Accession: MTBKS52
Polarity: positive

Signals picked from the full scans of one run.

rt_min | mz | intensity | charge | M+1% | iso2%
17.45 | 800.448 | 2.7e2 | - | - | -
17.45 | 753.343 | 2.5e2 | 1 | 45 | -
17.45 | 732.374 | 2.3e2 | 1 | 30 | -
17.45 | 1571.894 | 1.8e2 | - | - | -
17.45 | 1573.914 | 1.2e2 | - | - | -
17.45 | 813.428 | 1.2e2 | 1 | 78 | -
17.45 | 904.440 | 1.1e2 | 1 | 64 | -
17.48 | 608.566 | 1.2e2 | - | - | -
17.48 | 648.588 | 9.6e1 | - | - | -
17.49 | 650.603 | 1.0e2 | - | - | -
17.50 | 632.557 | 9.2e1 | - | - | -
17.50 | 606.547 | 1.2e2 | - | - | -
17.50 | 634.577 | 1.1e2 | - | - | -
17.52 | 592.535 | 1.1e2 | - | - | -
17.52 | 622.575 | 1.1e2 | - | - | -
17.52 | 636.582 | 1.0e2 | - | - | -
17.53 | 610.577 | 9.3e1 | 1 | 46 | -
17.61 | 467.071 | 8.6e2 | 1 | 44 | 30
17.61 | 144.983 | 2.8e2 | - | - | -
17.61 | 146.982 | 1.4e2 | - | - | -
17.61 | 103.962 | 9.4e1 | - | - | -
17.62 | 265.954 | 1.2e2 | - | - | -
17.67 | 634.829 | 1.6e2 | - | - | -
17.67 | 838.765 | 1.4e2 | - | - | -
17.69 | 226.946 | 3.3e2 | - | - | -
17.69 | 566.848 | 1.8e2 | - | - | -
17.69 | 770.786 | 1.6e2 | - | - | -
17.69 | 906.753 | 1.1e2 | - | - | -
17.70 | 974.733 | 1.0e2 | - | - | -
17.70 | 594.541 | 9.7e1 | - | - | -
17.72 | 158.965 | 1.8e2 | - | - | -
17.72 | 702.811 | 1.8e2 | - | - | -
17.72 | 362.910 | 1.6e2 | - | - | -
17.81 | 959.488 | 1.2e2 | - | - | -
17.82 | 151.952 | 1.6e2 | - | - | -
17.82 | 102.035 | 9.5e1 | - | - | -
17.83 | 182.965 | 2.5e2 | - | - | -
17.83 | 149.957 | 1.8e2 | - | - | -
17.83 | 223.985 | 1.3e2 | - | - | -
17.83 | 115.970 | 1.2e2 | - | - | -
17.83 | 243.878 | 2.2e2 | - | - | -
17.83 | 245.868 | 1.1e2 | - | - | -
17.84 | 242.878 | 1.1e2 | - | - | -
17.85 | 154.980 | 1.3e2 | - | - | -
17.88 | 258.879 | 1.7e2 | - | - | -
17.88 | 213.885 | 1.0e2 | - | - | -
17.89 | 241.876 | 5.3e2 | - | - | -
17.92 | 154.990 | 1.8e2 | - | - | -
17.93 | 158.960 | 4.6e2 | - | - | -
17.94 | 110.022 | 2.0e2 | - | - | -
17.94 | 128.955 | 1.8e2 | - | - | -
17.94 | 258.877 | 1.3e2 | - | - | -
17.94 | 111.983 | 1.0e2 | - | - | -
17.96 | 182.981 | 1.7e2 | - | - | -
18.00 | 130.969 | 2.9e2 | - | - | -
18.10 | 113.965 | 5.8e2 | - | - | -
18.16 | 182.984 | 9.6e1 | - | - | -
18.16 | 141.958 | 6.0e2 | 1 | 11 | -
18.17 | 246.856 | 1.4e2 | - | - | -
18.49 | 158.962 | 1.2e2 | - | - | -
